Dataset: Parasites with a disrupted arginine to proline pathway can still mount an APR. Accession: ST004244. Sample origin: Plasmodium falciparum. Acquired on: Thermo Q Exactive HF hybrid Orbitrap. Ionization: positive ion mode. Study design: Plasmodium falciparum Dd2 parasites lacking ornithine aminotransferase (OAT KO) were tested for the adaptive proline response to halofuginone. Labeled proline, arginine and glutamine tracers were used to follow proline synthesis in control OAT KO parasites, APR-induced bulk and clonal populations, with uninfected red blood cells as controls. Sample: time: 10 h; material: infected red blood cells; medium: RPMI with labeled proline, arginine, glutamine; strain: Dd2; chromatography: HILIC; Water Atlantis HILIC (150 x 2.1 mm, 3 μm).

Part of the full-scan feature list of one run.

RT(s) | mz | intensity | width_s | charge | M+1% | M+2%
129 | 141.000 | 6.9e5 | 7 | - | - | -
129 | 158.027 | 1.9e6 | 6 | - | - | -
129 | 216.085 | 1.0e6 | 6 | - | - | -
130 | 250.987 | 1.8e6 | 5 | - | - | -
131 | 250.987 | 1.8e6 | 2 | - | - | -
131 | 163.133 | 1.6e6 | 5 | - | - | -
131 | 179.040 | 5.1e5 | 12 | - | - | -
132 | 207.159 | 9.8e5 | 7 | - | - | -
132 | 499.056 | 6.3e5 | 12 | - | - | -
132 | 342.043 | 4.5e5 | 11 | - | - | -
132 | 446.053 | 9.2e5 | 12 | - | - | -
132 | 713.065 | 8.3e5 | 12 | - | - | -
132 | 444.056 | 8.1e5 | 11 | - | - | -
132 | 715.062 | 7.9e5 | 8 | - | - | -
132 | 336.052 | 6.6e5 | 12 | - | - | -
132 | 448.050 | 5.9e5 | 9 | - | - | -
132 | 285.046 | 5.3e5 | 8 | - | - | -
132 | 497.059 | 4.7e5 | 13 | - | - | -
132 | 717.059 | 4.1e5 | 11 | - | - | -
132 | 198.185 | 3.9e6 | 1 | - | - | -
132 | 340.046 | 1.1e6 | 12 | - | - | -
132 | 711.068 | 7.2e5 | 12 | - | - | -
132 | 177.043 | 5.0e5 | 11 | - | - | -
134 | 338.049 | 1.3e6 | 12 | - | - | -
134 | 501.053 | 4.2e5 | 14 | - | - | -
135 | 196.170 | 2.5e6 | 3 | - | - | -
136 | 198.185 | 4.0e6 | 3 | - | - | -
137 | 102.128 | 1.1e6 | 7 | - | - | -
137 | 196.170 | 2.7e6 | 5 | - | - | -
138 | 102.128 | 1.1e6 | 1 | - | - | -
139 | 158.027 | 1.2e6 | 6 | - | - | -
140 | 250.987 | 1.3e6 | 8 | - | - | -
140 | 163.133 | 9.6e5 | 11 | - | - | -
143 | 100.076 | 2.6e6 | 2 | - | - | -
143 | 158.027 | 1.0e6 | 3 | - | - | -
144 | 195.088 | 1.1e6 | 5 | - | - | -
145 | 158.027 | 8.5e5 | 2 | - | - | -
145 | 460.269 | 4.6e5 | 9 | - | - | -
145 | 102.128 | 1.3e6 | 7 | - | - | -
146 | 195.088 | 1.5e6 | 2 | - | - | -
147 | 196.169 | 3.1e6 | 8 | - | - | -
147 | 102.128 | 1.4e6 | 2 | - | - | -
147 | 100.075 | 2.5e6 | 2 | - | - | -
148 | 158.027 | 9.7e5 | 9 | - | - | -
148 | 195.088 | 2.0e6 | 3 | - | - | -
149 | 153.077 | 6.8e5 | 6 | - | - | -
150 | 226.180 | 2.3e6 | 1 | - | - | -
150 | 207.159 | 9.9e5 | 1 | - | - | -
150 | 300.289 | 5.0e5 | 2 | 1 | 25 | -
150 | 214.180 | 1.3e6 | 3 | 1 | 13 | -
151 | 226.180 | 3.8e6 | 2 | 1 | 12 | -
151 | 244.190 | 3.3e6 | 2 | 1 | 14 | -
151 | 207.159 | 1.8e6 | 3 | 1 | 12 | -
151 | 195.088 | 1.6e6 | 2 | - | - | -
151 | 212.164 | 6.8e5 | 3 | 1 | 11 | -
151 | 74.096 | 6.4e5 | 6 | - | - | -
151 | 153.077 | 5.7e5 | 3 | 1 | 11 | -
151 | 74.352 | 4.7e5 | 1 | - | - | -
151 | 230.175 | 4.1e5 | 3 | 1 | 17 | 9
151 | 102.128 | 1.7e6 | 4 | - | - | -
151 | 125.091 | 1.4e6 | 1 | 1 | 4 | -
151 | 279.093 | 4.1e5 | 4 | 1 | 18 | -
152 | 141.000 | 4.5e5 | 7 | - | - | -
152 | 216.085 | 5.3e5 | 1 | - | - | -
154 | 74.352 | 8.5e5 | 6 | - | - | -
154 | 74.352 | 5.5e5 | 1 | - | - | -
154 | 172.133 | 4.3e5 | 3 | - | - | -
156 | 196.169 | 2.8e6 | 2 | - | - | -
156 | 74.352 | 9.6e5 | 2 | - | - | -
156 | 74.096 | 6.3e5 | 2 | - | - | -
156 | 171.149 | 2.0e6 | 3 | - | - | -
156 | 188.093 | 7.0e5 | 6 | 1 | 10 | -
156 | 172.133 | 5.9e5 | 12 | 1 | 9 | -
157 | 158.027 | 1.2e6 | 5 | - | - | -
157 | 216.085 | 6.6e5 | 11 | - | - | -
158 | 196.169 | 2.8e6 | 2 | - | - | -
158 | 171.149 | 2.1e6 | 3 | 1 | 12 | -
159 | 125.090 | 1.6e6 | 2 | - | - | -
159 | 102.128 | 1.5e6 | 2 | - | - | -
159 | 198.185 | 3.7e6 | 3 | - | - | -
159 | 74.096 | 7.1e5 | 3 | - | - | -
159 | 196.169 | 2.7e6 | 3 | - | - | -
160 | 125.090 | 1.6e6 | 2 | - | - | -
160 | 74.096 | 6.5e5 | 2 | - | - | -
160 | 630.191 | 4.1e5 | 7 | - | - | -
161 | 171.149 | 1.3e6 | 1 | - | - | -
162 | 74.352 | 8.1e5 | 4 | - | - | -
162 | 118.065 | 4.8e5 | 6 | - | - | -
162 | 699.205 | 4.8e5 | 33 | - | - | -
162 | 196.169 | 2.7e6 | 3 | - | - | -
162 | 102.128 | 1.5e6 | 5 | - | - | -
162 | 74.096 | 7.5e5 | 2 | - | - | -
163 | 195.087 | 1.6e6 | 4 | - | - | -
164 | 186.221 | 3.9e6 | 9 | - | - | -
164 | 697.209 | 1.8e6 | 37 | 1 | 42 | -
164 | 171.149 | 9.0e5 | 1 | - | - | -
164 | 179.128 | 9.0e5 | 15 | - | - | -
164 | 74.352 | 8.6e5 | 6 | - | - | -
164 | 674.133 | 6.4e5 | 35 | 1 | 39 | 30
164 | 170.117 | 5.1e5 | 8 | - | - | -
164 | 74.096 | 7.0e5 | 2 | - | - | -
164 | 153.077 | 5.1e5 | 11 | - | - | -
164 | 100.075 | 3.0e6 | 7 | - | - | -
164 | 196.169 | 2.8e6 | 1 | - | - | -
165 | 338.049 | 4.2e5 | 12 | - | - | -
165 | 102.128 | 1.4e6 | 2 | - | - | -
165 | 216.085 | 6.2e5 | 2 | - | - | -
166 | 196.169 | 2.7e6 | 2 | - | - | -
166 | 74.352 | 6.5e5 | 1 | - | - | -
166 | 74.096 | 7.0e5 | 2 | - | - | -
166 | 141.000 | 4.0e5 | 12 | - | - | -
167 | 100.075 | 2.8e6 | 2 | - | - | -
167 | 195.088 | 1.5e6 | 3 | - | - | -
167 | 193.143 | 5.0e5 | 5 | - | - | -
167 | 186.221 | 3.9e6 | 3 | - | - | -
167 | 196.169 | 2.9e6 | 4 | - | - | -
167 | 102.128 | 1.3e6 | 2 | - | - | -
168 | 74.352 | 8.7e5 | 7 | - | - | -
168 | 100.075 | 2.8e6 | 1 | - | - | -
168 | 102.128 | 1.1e6 | 1 | - | - | -
169 | 251.185 | 1.0e6 | 16 | - | - | -
169 | 198.185 | 3.7e6 | 2 | - | - | -
169 | 102.128 | 1.3e6 | 2 | - | - | -
169 | 74.096 | 6.6e5 | 9 | - | - | -
170 | 186.221 | 3.4e6 | 3 | 1 | 1 | -
170 | 100.075 | 2.8e6 | 3 | - | - | -
170 | 195.087 | 1.3e6 | 6 | - | - | -
170 | 102.128 | 9.8e5 | 7 | - | - | -
171 | 216.085 | 5.7e5 | 4 | - | - | -
171 | 141.000 | 4.1e5 | 15 | - | - | -
171 | 198.185 | 3.1e6 | 1 | - | - | -
171 | 196.169 | 2.4e6 | 1 | - | - | -
171 | 100.075 | 2.5e6 | 3 | - | - | -
172 | 216.085 | 5.2e5 | 2 | - | - | -
172 | 198.185 | 3.3e6 | 2 | - | - | -
173 | 650.156 | 6.0e5 | 19 | - | - | -
173 | 616.151 | 4.7e5 | 12 | 1 | 31 | -
173 | 125.090 | 1.2e6 | 1 | - | - | -
173 | 74.352 | 7.2e5 | 1 | - | - | -
173 | 74.463 | 4.3e5 | 1 | - | - | -
174 | 100.075 | 2.6e6 | 3 | - | - | -
174 | 673.182 | 1.0e6 | 19 | - | - | -
175 | 614.180 | 3.8e6 | 18 | - | - | -
175 | 74.352 | 1.1e6 | 3 | - | - | -
175 | 616.145 | 4.7e5 | 9 | - | - | -
175 | 196.169 | 2.4e6 | 3 | - | - | -
175 | 668.187 | 1.0e6 | 19 | - | - | -
176 | 125.091 | 1.3e6 | 2 | - | - | -
176 | 653.141 | 1.2e6 | 12 | - | - | -
176 | 667.183 | 2.7e6 | 19 | - | - | -
176 | 100.075 | 2.7e6 | 4 | - | - | -
176 | 615.183 | 1.5e6 | 17 | - | - | -
176 | 74.352 | 1.3e6 | 7 | - | - | -
176 | 154.042 | 5.6e5 | 12 | - | - | -
176 | 74.463 | 5.3e5 | 3 | - | - | -
176 | 74.574 | 4.1e5 | 13 | - | - | -
176 | 216.085 | 6.4e5 | 15 | - | - | -
177 | 195.087 | 9.5e5 | 4 | - | - | -
178 | 74.463 | 4.4e5 | 2 | - | - | -
179 | 125.091 | 1.2e6 | 1 | - | - | -
180 | 196.169 | 2.6e6 | 5 | - | - | -
180 | 198.185 | 3.6e6 | 4 | - | - | -
180 | 100.075 | 3.0e6 | 4 | - | - | -
180 | 309.226 | 6.1e5 | 23 | - | - | -
180 | 668.146 | 5.8e5 | 42 | 1 | 55 | 28
180 | 74.352 | 1.2e6 | 10 | - | - | -
180 | 102.128 | 7.9e5 | 4 | - | - | -
180 | 74.352 | 7.5e5 | 8 | - | - | -
180 | 165.112 | 6.7e5 | 5 | - | - | -
180 | 657.202 | 5.7e5 | 18 | - | - | -
181 | 125.090 | 1.4e6 | 1 | 1 | 4 | -
182 | 198.185 | 3.5e6 | 1 | - | - | -
182 | 196.169 | 2.8e6 | 1 | - | - | -
182 | 102.128 | 1.1e6 | 1 | - | - | -
182 | 667.139 | 8.3e5 | 17 | - | - | -
183 | 666.132 | 7.4e5 | 10 | - | - | -
183 | 198.185 | 3.6e6 | 2 | - | - | -
184 | 125.090 | 1.6e6 | 1 | - | - | -
184 | 165.112 | 9.1e5 | 1 | - | - | -
184 | 74.096 | 5.1e5 | 7 | - | - | -
184 | 195.088 | 1.6e6 | 6 | - | - | -
184 | 102.128 | 1.0e6 | 4 | - | - | -
184 | 187.225 | 6.9e5 | 39 | - | - | -
185 | 198.185 | 3.9e6 | 1 | - | - | -
185 | 196.169 | 2.7e6 | 1 | - | - | -
185 | 153.077 | 5.4e5 | 9 | - | - | -
186 | 198.185 | 3.9e6 | 2 | - | - | -
187 | 100.075 | 2.8e6 | 2 | - | - | -
187 | 165.112 | 8.9e5 | 1 | - | - | -
187 | 118.065 | 5.1e5 | 5 | - | - | -
188 | 165.112 | 1.0e6 | 3 | - | - | -
188 | 153.077 | 5.5e5 | 2 | - | - | -
188 | 158.027 | 1.1e6 | 3 | - | - | -
189 | 198.185 | 3.8e6 | 1 | - | - | -
189 | 100.075 | 2.8e6 | 4 | - | - | -
189 | 195.088 | 1.7e6 | 14 | - | - | -
189 | 102.128 | 1.1e6 | 4 | - | - | -
189 | 153.077 | 5.6e5 | 4 | 1 | 8 | -
190 | 196.169 | 2.8e6 | 2 | - | - | -
190 | 74.096 | 5.5e5 | 3 | - | - | -
